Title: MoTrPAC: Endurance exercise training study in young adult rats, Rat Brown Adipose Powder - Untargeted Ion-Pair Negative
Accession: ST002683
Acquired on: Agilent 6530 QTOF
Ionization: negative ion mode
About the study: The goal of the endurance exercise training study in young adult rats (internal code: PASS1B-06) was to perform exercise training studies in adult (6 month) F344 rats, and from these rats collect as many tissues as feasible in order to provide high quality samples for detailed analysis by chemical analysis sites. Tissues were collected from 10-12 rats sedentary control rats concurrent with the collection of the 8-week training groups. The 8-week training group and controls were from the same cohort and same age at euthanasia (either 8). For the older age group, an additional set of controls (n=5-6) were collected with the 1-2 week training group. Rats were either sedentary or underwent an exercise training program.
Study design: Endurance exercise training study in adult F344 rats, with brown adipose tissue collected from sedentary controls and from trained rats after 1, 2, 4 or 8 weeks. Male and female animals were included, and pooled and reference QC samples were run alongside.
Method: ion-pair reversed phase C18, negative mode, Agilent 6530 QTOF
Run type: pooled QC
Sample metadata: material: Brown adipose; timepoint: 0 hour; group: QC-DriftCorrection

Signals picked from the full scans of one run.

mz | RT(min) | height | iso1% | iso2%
522.969 | 7.42 | 4.1e3 | - | -
474.969 | 7.42 | 3.9e3 | 29 | -
580.986 | 7.42 | 3.7e3 | - | -
440.964 | 7.42 | 3.6e3 | - | -
100.934 | 7.42 | 3.4e3 | - | -
556.968 | 7.42 | 2.9e3 | - | -
425.973 | 7.42 | 2.6e3 | - | -
119.948 | 7.42 | 2.3e3 | - | -
680.962 | 7.42 | 2.3e3 | - | -
340.996 | 7.44 | 6.8e3 | - | -
305.024 | 7.44 | 6.1e3 | - | -
498.984 | 7.44 | 5.4e3 | - | -
587.002 | 7.44 | 3.8e3 | - | -
598.956 | 7.44 | 2.8e3 | - | -
223.021 | 7.44 | 2.5e3 | - | -
169.012 | 7.44 | 2.2e3 | - | -
432.981 | 7.44 | 2.1e3 | - | -
608.979 | 7.44 | 2.0e3 | - | -
392.966 | 7.45 | 3.1e3 | - | -
450.991 | 7.45 | 2.8e3 | - | -
350.979 | 7.45 | 2.5e3 | - | -
171.987 | 7.47 | 3.4e3 | - | -
176.989 | 7.47 | 2.3e3 | - | -
490.998 | 7.47 | 2.2e3 | - | -
244.999 | 7.47 | 2.1e3 | - | -
466.988 | 7.49 | 3.4e3 | - | -
442.974 | 7.49 | 2.9e3 | - | -
409.000 | 7.49 | 2.7e3 | - | -
115.997 | 7.49 | 2.6e3 | - | -
542.974 | 7.49 | 2.6e3 | - | -
526.978 | 7.49 | 2.0e3 | - | -
187.982 | 7.50 | 6.6e3 | - | -
342.997 | 7.50 | 4.1e3 | - | -
349.012 | 7.50 | 2.8e3 | - | -
370.986 | 7.50 | 2.6e3 | - | -
507.003 | 7.50 | 2.5e3 | - | -
468.986 | 7.50 | 2.5e3 | - | -
512.977 | 7.50 | 2.3e3 | - | -
360.971 | 7.50 | 2.3e3 | - | -
420.999 | 7.50 | 2.1e3 | - | -
480.998 | 7.52 | 8.4e3 | - | -
189.008 | 7.52 | 5.1e3 | - | -
464.996 | 7.52 | 3.6e3 | - | -
113.023 | 7.52 | 3.6e3 | - | -
1024.005 | 7.52 | 3.3e3 | 41 | -
157.012 | 7.52 | 3.1e3 | - | -
606.991 | 7.52 | 3.1e3 | - | -
213.003 | 7.52 | 2.3e3 | - | -
584.979 | 7.52 | 2.1e3 | - | -
437.002 | 7.54 | 3.8e3 | - | -
459.027 | 7.54 | 3.2e3 | - | -
452.987 | 7.54 | 3.1e3 | - | -
339.004 | 7.54 | 3.1e3 | - | -
393.011 | 7.54 | 3.0e3 | - | -
476.104 | 7.54 | 2.9e3 | - | -
85.028 | 7.54 | 2.9e3 | - | -
134.895 | 7.54 | 2.7e3 | - | -
439.980 | 7.54 | 2.5e3 | - | -
524.977 | 7.54 | 2.3e3 | - | -
75.009 | 7.54 | 2.3e3 | - | -
590.990 | 7.54 | 2.2e3 | - | -
326.997 | 7.54 | 2.1e3 | - | -
348.971 | 7.54 | 2.1e3 | - | -
502.985 | 7.54 | 2.1e3 | - | -
160.962 | 7.54 | 2.0e3 | - | -
625.159 | 7.54 | 1.9e3 | - | -
87.010 | 7.55 | 4.5e3 | - | -
425.000 | 7.55 | 4.1e3 | - | -
320.092 | 7.55 | 4.1e3 | - | -
540.989 | 7.55 | 2.4e3 | - | -
580.130 | 7.55 | 1.9e3 | - | -
311.014 | 7.57 | 5.9e3 | 12 | -
432.112 | 7.57 | 3.5e3 | - | -
496.991 | 7.57 | 2.9e3 | - | -
415.001 | 7.57 | 2.7e3 | - | -
342.074 | 7.57 | 2.5e3 | - | -
348.968 | 7.57 | 2.5e3 | - | -
490.990 | 7.59 | 4.3e3 | - | -
313.989 | 7.59 | 3.3e3 | - | -
382.008 | 7.59 | 2.1e3 | - | -
236.948 | 7.59 | 2.0e3 | - | -
374.993 | 7.60 | 5.4e3 | - | -
497.003 | 7.60 | 2.8e3 | - | -
516.956 | 7.62 | 3.8e3 | - | -
520.985 | 7.62 | 2.0e3 | - | -
480.985 | 7.64 | 5.9e3 | - | -
400.980 | 7.64 | 3.5e3 | - | -
99.926 | 7.64 | 3.4e3 | - | -
556.969 | 7.64 | 2.7e3 | - | -
237.951 | 7.64 | 2.6e3 | - | -
426.020 | 7.64 | 2.4e3 | - | -
507.980 | 7.64 | 2.4e3 | - | -
572.989 | 7.64 | 2.3e3 | - | -
277.181 | 7.64 | 2.3e3 | - | -
476.966 | 7.64 | 2.2e3 | - | -
301.980 | 7.64 | 2.2e3 | - | -
234.976 | 7.65 | 9.5e3 | - | -
463.012 | 7.65 | 8.0e3 | - | -
316.979 | 7.65 | 4.4e3 | - | -
425.973 | 7.65 | 3.4e3 | - | -
